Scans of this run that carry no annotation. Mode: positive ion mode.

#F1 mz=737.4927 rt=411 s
strong (>30%): 735.4871
medium (5-30%): 737.4949

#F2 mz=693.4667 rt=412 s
strong (>30%): 691.4611
medium (5-30%): 693.4671

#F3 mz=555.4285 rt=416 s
strong (>30%): 255.2315
medium (5-30%): 256.2361 537.4027 538.4019 555.4317
weak (<5%): 553.3317

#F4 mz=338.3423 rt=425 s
strong (>30%): 338.3443
medium (5-30%): 83.0832 86.0595 95.0835 107.1446 111.1172 114.0886 119.0839 121.0990 128.1046 139.0777 139.1142 212.2049 271.9971 286.8666 303.3127 322.3273 336.2992

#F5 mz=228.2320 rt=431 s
strong (>30%): 228.2293
medium (5-30%): 95.0921 126.1282 164.9334 210.2252 212.1655 215.0596 224.9264 226.2152
weak (<5%): 211.1288

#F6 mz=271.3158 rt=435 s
strong (>30%): 100.1229 271.3183
medium (5-30%): 88.0721 124.0832 142.9473 229.2315 236.2398 252.2627

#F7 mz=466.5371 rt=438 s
strong (>30%): 466.5340
medium (5-30%): 89.0623 97.1024 113.1283 257.1738 283.2684 301.1938 326.1494 421.1041 447.3383 464.2876
weak (<5%): 409.2698 429.3472 447.2218 462.3362

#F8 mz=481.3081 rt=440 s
strong (>30%): 283.2617 481.3080
medium (5-30%): 133.0830 284.2670
weak (<5%): 87.0455 109.1017 177.1092 470.3284 479.3287

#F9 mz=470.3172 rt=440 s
strong (>30%): 283.2608
medium (5-30%): 85.0961 97.0978 98.0948 144.0753 151.1075 166.0860 215.0434 272.9677 284.2620 290.0609 301.2751 325.1394 379.3138 440.7510 458.9406 467.5459 470.3121

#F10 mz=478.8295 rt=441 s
strong (>30%): 283.2617
medium (5-30%): 84.0792 87.0442 89.0608 133.0899 137.1413 144.0751 171.1359 177.1135 188.1057 254.1423 266.1828 277.1140 284.2705 302.1104 333.1758 417.3039 477.3106

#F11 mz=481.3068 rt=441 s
strong (>30%): 481.3071
medium (5-30%): 89.0578 283.2621
weak (<5%): 155.1020 166.0883 175.1400 177.1163 188.1010 221.1369 232.1460 239.2332 284.2647 285.2756 315.1503 421.3068 437.2120 471.3192 479.3379

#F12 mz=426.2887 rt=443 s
strong (>30%): 127.1042 229.1955 253.1803 257.1744 274.2163 277.0973 281.2451 283.2574 322.3047 332.1395 385.1709 420.1468 421.9705 423.4158 424.4897

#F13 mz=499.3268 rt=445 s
strong (>30%): 499.3212
medium (5-30%): 121.1055 133.1039 177.1635 203.1326 226.9436 231.1758 301.9905 371.2558 387.1717 409.8160 497.2261 497.2800 497.3321
weak (<5%): 205.1972 321.2684 333.7534 441.3227

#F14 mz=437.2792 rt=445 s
strong (>30%): 98.9831
medium (5-30%): 107.0841 131.0682 137.1378 179.1776 210.1553 213.1410 283.2601 375.2821 377.2646 378.2708 432.1352 435.3511
weak (<5%): 95.0837 157.0071 195.1406 283.9228 312.2851

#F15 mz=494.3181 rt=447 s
strong (>30%): 89.0577 283.2617 494.3127
medium (5-30%): 133.0805 166.0927 177.1112 192.1771 204.1120 231.2082 256.2605 284.2624 285.2666 293.2798 309.2707 310.2715 436.3071 471.2881 490.2482

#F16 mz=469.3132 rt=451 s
strong (>30%): 469.3131
medium (5-30%): 466.5346 467.5344
weak (<5%): 81.0665 98.9790 133.0821 172.1375 193.1872 231.0807 242.2861 309.8073 329.0932 388.0234 424.1636 429.4931 442.2920 466.4222 467.2575

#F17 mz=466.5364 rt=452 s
strong (>30%): 466.5330
medium (5-30%): 110.0654 113.1301 158.1261 235.1599 239.1500 283.2643 284.2607 429.1169
weak (<5%): 115.0764 133.0852 249.2165 280.1062 300.0534 343.2567 361.0283 430.3312 465.0201

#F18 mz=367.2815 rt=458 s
strong (>30%): 367.2782
medium (5-30%): 112.1199 139.1514 193.1404 266.1411 282.1471 285.2833 365.1921 365.3026

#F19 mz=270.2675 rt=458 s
strong (>30%): 83.0837 95.0825 97.0606 111.0804 123.0739 126.9608 214.8792 229.2169 230.8534

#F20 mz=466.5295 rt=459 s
strong (>30%): 466.5352
medium (5-30%): 242.2862 405.2892 449.3188
weak (<5%): 135.0422 177.1163 189.1561 191.1749 204.1076 228.1949 282.0485 299.2670 407.2372 409.3854 464.3177 464.3647

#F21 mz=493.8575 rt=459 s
strong (>30%): 89.0594 117.0868 124.0812 133.0844 140.1075 187.0265 226.7368 255.2326 278.1676 297.7951 300.7120 321.2720 351.1746 366.2642 375.2764 441.7988 477.4022 485.3352

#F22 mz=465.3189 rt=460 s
strong (>30%): 85.1023 133.0860 163.8389 178.9981 271.1961 299.1325 341.2923 358.8847 405.3035 414.9987 439.8393 445.3521 465.3250
medium (5-30%): 181.0516 242.2741 267.1104 283.2596 463.3388

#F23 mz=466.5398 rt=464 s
strong (>30%): 466.5368
weak (<5%): 85.0877 121.0980 123.0811 133.0849 151.1503 183.1752 219.2059 239.1499 267.7972 290.1938 297.0817 301.9149 321.0108 361.3063 407.1901 420.3242 421.3587

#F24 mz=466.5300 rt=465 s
strong (>30%): 466.5352
weak (<5%): 125.1254 133.0862 138.9881 162.9059 165.1601 177.1647 191.1386 194.9366 214.2607 246.1184 265.0210 270.3200 353.3554 357.7555 361.0258 405.3046 422.3595

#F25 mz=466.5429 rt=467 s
strong (>30%): 466.5364
weak (<5%): 89.0580 133.0779 223.0617 224.0703 255.2177 342.9953 344.9320 349.2511 373.1145 385.2872 405.2803 406.2985 421.3453 446.3847 447.2331

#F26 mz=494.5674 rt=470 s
strong (>30%): 494.5650
weak (<5%): 85.1007 99.0819 104.9598 131.0692 133.0856 144.1042 161.0140 171.1412 184.0753 254.1288 257.0990 273.1474 301.2649 435.3488 477.3721 486.4199 492.5364

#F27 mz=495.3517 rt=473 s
strong (>30%): 311.2943
medium (5-30%): 87.0425 89.0547 98.9828 119.9641 133.0842 134.0887 157.1268 177.1112 221.1435 242.2869 266.1732 312.2974
weak (<5%): 85.1019 161.0801 270.3174 387.2729 493.2206

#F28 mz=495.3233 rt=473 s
strong (>30%): 311.2944 495.3242
medium (5-30%): 89.0588 133.0843 177.1113 265.1617 312.2969 371.2315 492.5559 493.3443
weak (<5%): 80.0541 83.0850 98.9822 111.0728 155.0950 310.9681 362.2346 443.1215

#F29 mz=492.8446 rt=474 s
strong (>30%): 133.0845 311.2959 312.2954
medium (5-30%): 98.9824 124.0761 137.1338 177.1119 177.1602 212.1606 227.1991 230.1211 242.2961 267.1692 267.2728 415.2489 434.3241 467.8312 484.3305

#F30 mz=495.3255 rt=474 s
strong (>30%): 495.3231
medium (5-30%): 89.0575 133.0868 177.1119 311.2954
weak (<5%): 111.0833 165.1319 175.1143 175.1486 221.1429 255.2260 312.3011 357.2395 439.8457 453.3440 484.3409 484.8361 493.0026

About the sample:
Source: Homo sapiens
MS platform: maXis impact HD
Method: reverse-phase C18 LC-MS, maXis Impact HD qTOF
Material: stool (fecal swab)
Extract: 90% ethanol-water
Project: American Gut Phase 1 - Metabolomics
